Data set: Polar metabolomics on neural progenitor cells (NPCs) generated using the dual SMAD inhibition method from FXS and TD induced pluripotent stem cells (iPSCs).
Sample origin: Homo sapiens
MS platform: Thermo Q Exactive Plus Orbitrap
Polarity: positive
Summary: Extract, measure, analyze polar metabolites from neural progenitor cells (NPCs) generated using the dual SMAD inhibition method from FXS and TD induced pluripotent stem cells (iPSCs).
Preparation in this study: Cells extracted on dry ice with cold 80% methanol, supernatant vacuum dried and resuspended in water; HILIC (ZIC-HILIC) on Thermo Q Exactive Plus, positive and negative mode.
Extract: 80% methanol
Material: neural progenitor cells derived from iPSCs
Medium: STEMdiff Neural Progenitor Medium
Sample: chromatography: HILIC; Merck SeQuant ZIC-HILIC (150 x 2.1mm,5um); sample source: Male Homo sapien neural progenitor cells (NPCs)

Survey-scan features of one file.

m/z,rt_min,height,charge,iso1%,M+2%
956.563,2.15,8.4e5,-,-,-
575.351,2.15,7.6e5,-,-,-
557.012,2.18,1.0e7,3,83,-
443.272,2.18,4.8e6,2,52,-
421.259,2.18,4.3e6,2,42,-
848.513,2.18,4.2e6,2,88,-
824.484,2.18,2.7e6,1,41,-
399.246,2.18,2.5e6,2,42,-
868.511,2.18,2.1e6,1,37,-
630.723,2.18,1.9e6,-,-,-
289.162,2.18,1.5e6,-,-,-
912.537,2.18,1.4e6,1,46,-
401.262,2.18,1.4e6,2,36,-
445.288,2.18,1.2e6,2,63,-
551.336,2.18,1.1e6,-,-,-
536.661,2.18,1.0e6,3,70,-
645.064,2.18,9.8e5,3,106,-
74.767,2.18,9.7e5,-,-,-
521.985,2.18,9.5e5,3,88,-
477.959,2.18,9.2e5,-,-,-
914.550,2.18,8.8e5,2,84,-
379.249,2.18,7.1e5,-,-,-
511.328,2.18,7.0e5,2,33,-
782.474,2.20,1.4e7,2,80,-
542.336,2.20,1.2e7,3,81,-
512.986,2.20,1.2e7,3,76,-
571.687,2.20,7.0e6,3,101,-
586.362,2.20,6.6e6,3,85,-
826.500,2.20,6.3e6,2,88,-
483.635,2.20,4.8e6,3,66,-
601.038,2.20,4.2e6,3,85,-
780.458,2.20,2.8e6,1,42,-
736.432,2.20,2.2e6,1,37,-
82.105,2.20,1.0e6,-,-,-
84.495,2.20,9.9e5,-,-,-
631.057,2.20,8.6e5,3,70,-
84.551,2.20,7.7e5,-,-,-
694.422,2.22,3.9e7,2,71,-
716.435,2.22,3.4e7,2,69,-
738.448,2.22,2.8e7,2,74,-
760.461,2.22,2.0e7,2,80,-
804.487,2.22,1.1e7,2,76,-
615.713,2.22,2.7e6,3,90,-
74.712,2.22,2.3e6,-,-,-
870.526,2.22,2.3e6,2,96,-
77.158,2.22,2.0e6,-,-,-
79.603,2.22,1.8e6,-,-,-
692.406,2.22,1.7e6,1,46,-
82.049,2.22,1.4e6,-,-,-
492.634,2.22,1.3e6,3,69,-
892.539,2.22,1.2e6,2,117,-
79.659,2.22,1.2e6,-,-,-
685.908,2.22,1.1e6,1,37,-
454.284,2.22,9.5e5,3,79,-
496.340,2.22,8.0e5,-,-,-
659.739,2.22,8.0e5,3,81,-
672.409,2.25,4.3e7,2,69,-
650.396,2.25,4.1e7,2,63,-
527.661,2.25,1.1e7,3,89,-
498.310,2.25,7.8e6,3,85,-
72.266,2.25,2.2e6,-,-,-
74.767,2.25,1.5e6,-,-,-
663.895,2.25,1.4e6,2,65,-
77.213,2.25,1.4e6,-,-,-
513.988,2.25,1.3e6,-,-,-
707.921,2.25,1.2e6,2,53,-
648.380,2.25,1.0e6,1,37,-
377.233,2.25,9.5e5,2,32,-
604.354,2.25,7.7e5,1,37,-
628.383,2.27,3.6e7,2,63,-
606.369,2.27,3.2e7,2,58,-
584.356,2.27,2.5e7,2,60,-
468.959,2.27,2.4e6,3,63,-
619.869,2.27,1.4e6,2,78,-
575.842,2.27,1.4e6,2,46,-
72.322,2.27,1.3e6,-,-,-
197.117,2.27,1.2e6,-,-,-
553.829,2.27,1.2e6,2,41,-
507.310,2.27,1.1e6,3,74,-
562.343,2.29,1.8e7,2,56,-
540.330,2.29,1.3e7,2,55,-
518.317,2.29,8.1e6,2,54,-
226.165,2.29,1.6e6,-,-,-
641.883,2.29,1.4e6,2,54,-
597.856,2.29,1.4e6,2,55,-
484.638,2.29,9.3e5,-,-,-
244.191,2.29,8.9e5,-,-,-
476.306,2.29,7.2e5,-,-,-
209.138,2.32,6.3e6,1,12,-
496.304,2.32,5.4e6,2,44,-
474.291,2.32,2.5e6,2,53,-
226.180,2.32,1.3e6,-,-,-
432.280,2.32,9.5e5,-,-,-
531.816,2.32,6.9e5,2,104,-
388.254,2.34,1.0e6,-,-,-
452.278,2.34,1.0e6,2,57,-
165.112,2.36,6.5e6,1,7,-
182.139,2.39,1.7e6,-,-,-
344.228,2.39,1.1e6,-,-,-
299.149,2.43,2.8e7,1,17,2
135.081,2.43,1.7e7,1,10,-
165.076,2.43,1.2e7,1,7,-
316.175,2.43,3.2e6,1,16,-
129.055,2.43,2.5e6,-,-,-
192.159,2.43,2.4e6,-,-,-
119.086,2.43,1.9e6,-,-,-
147.065,2.43,1.8e6,-,-,-
91.055,2.43,1.4e6,-,-,-
111.044,2.43,1.0e6,-,-,-
325.145,2.43,9.9e5,-,-,-
300.201,2.43,8.7e5,-,-,-
83.050,2.43,7.6e5,-,-,-
420.149,2.43,7.3e5,-,-,-
321.131,2.46,8.6e6,1,17,-
344.207,2.46,7.3e6,1,18,-
107.086,2.46,4.2e6,1,8,-
245.136,2.46,2.3e6,-,-,-
337.105,2.46,1.9e6,1,18,-
239.149,2.46,1.4e6,-,-,-
619.272,2.46,1.1e6,-,-,-
239.139,2.46,1.1e6,1,18,-
86.097,2.48,9.6e6,1,6,-
418.389,2.48,1.2e6,1,26,-
195.123,2.51,8.8e5,-,-,-
418.352,2.55,8.6e5,1,28,-
114.092,2.58,3.4e6,1,7,-
72.081,2.62,7.8e5,-,-,-
181.026,2.65,1.0e6,1,6,-
104.071,2.67,9.2e5,-,-,-
360.362,2.72,1.0e7,1,28,-
144.982,2.74,3.1e6,-,-,-
146.980,2.74,1.4e6,-,-,-
332.331,2.81,5.6e7,1,25,-
362.326,2.84,6.4e6,1,22,3
334.338,2.88,1.5e6,-,-,-
104.071,2.91,9.1e5,-,-,-
298.097,2.91,7.5e5,-,-,-
73.077,2.96,1.7e6,-,-,-
88.076,3.00,2.3e6,-,-,-
86.097,3.07,5.8e6,-,-,-
192.069,3.10,9.7e5,1,9,-
304.300,3.15,3.2e7,1,22,2
79.022,3.15,1.6e6,-,-,-
123.055,3.17,1.1e7,1,7,-
171.149,3.17,5.7e6,-,-,-
144.982,3.17,2.6e6,-,-,-
87.045,3.17,1.2e6,-,-,-
146.980,3.17,1.1e6,-,-,-
362.290,3.17,9.1e5,1,24,-
158.096,3.22,1.7e6,-,-,-
144.982,3.29,2.1e6,-,-,-
146.980,3.29,1.0e6,-,-,-
144.066,3.31,1.3e6,1,7,-
148.043,3.34,9.9e5,1,7,5
178.123,3.36,1.8e6,-,-,-
246.170,3.41,1.6e6,-,-,-
176.038,3.45,1.1e6,1,8,-
306.264,3.62,3.2e6,1,16,2
146.027,3.67,1.2e6,1,6,-
170.081,3.72,2.3e7,1,9,1
86.097,3.72,6.9e6,-,-,-
152.071,3.72,2.4e6,1,10,-
104.107,3.72,1.7e6,1,6,-
73.077,3.74,4.1e6,1,4,-
97.076,3.74,3.4e6,-,-,-
144.982,3.74,2.3e6,-,-,-
88.076,3.74,2.2e6,-,-,-
146.980,3.74,1.1e6,-,-,-
124.087,3.74,9.9e5,-,-,-
271.074,3.76,2.6e6,1,11,4
111.092,3.81,1.4e6,-,-,-
112.087,3.81,1.3e6,-,-,-
168.066,3.81,7.4e5,1,10,-
72.081,3.88,9.3e5,-,-,-
232.154,3.93,1.4e7,1,12,1
101.108,3.93,8.3e5,-,-,-
276.196,4.10,2.1e6,-,-,-
74.061,4.10,7.5e5,-,-,-
260.072,4.17,2.1e6,-,-,-
310.216,4.17,6.9e5,1,17,-
86.097,4.19,6.8e6,-,-,-
686.314,4.22,2.9e6,1,29,-
140.038,4.22,1.7e6,-,-,-
222.107,4.22,6.8e5,-,-,-
443.224,4.24,1.2e7,1,20,8
664.333,4.24,1.4e6,1,28,11
88.022,4.24,7.5e5,-,-,-
222.116,4.26,1.4e8,1,9,4
267.173,4.26,5.6e6,1,12,7
907.423,4.26,2.4e6,1,49,28
136.062,4.26,1.3e6,-,-,-
112.087,4.26,1.1e6,-,-,-
465.206,4.29,2.6e6,1,22,8
140.038,4.29,1.7e6,1,7,7
134.027,4.29,1.1e6,-,-,-
73.077,4.31,1.7e6,-,-,-
222.104,4.31,9.8e5,-,-,-
222.125,4.31,7.5e5,-,-,-
90.055,4.33,7.8e5,-,-,-
244.098,4.36,7.3e6,1,11,5
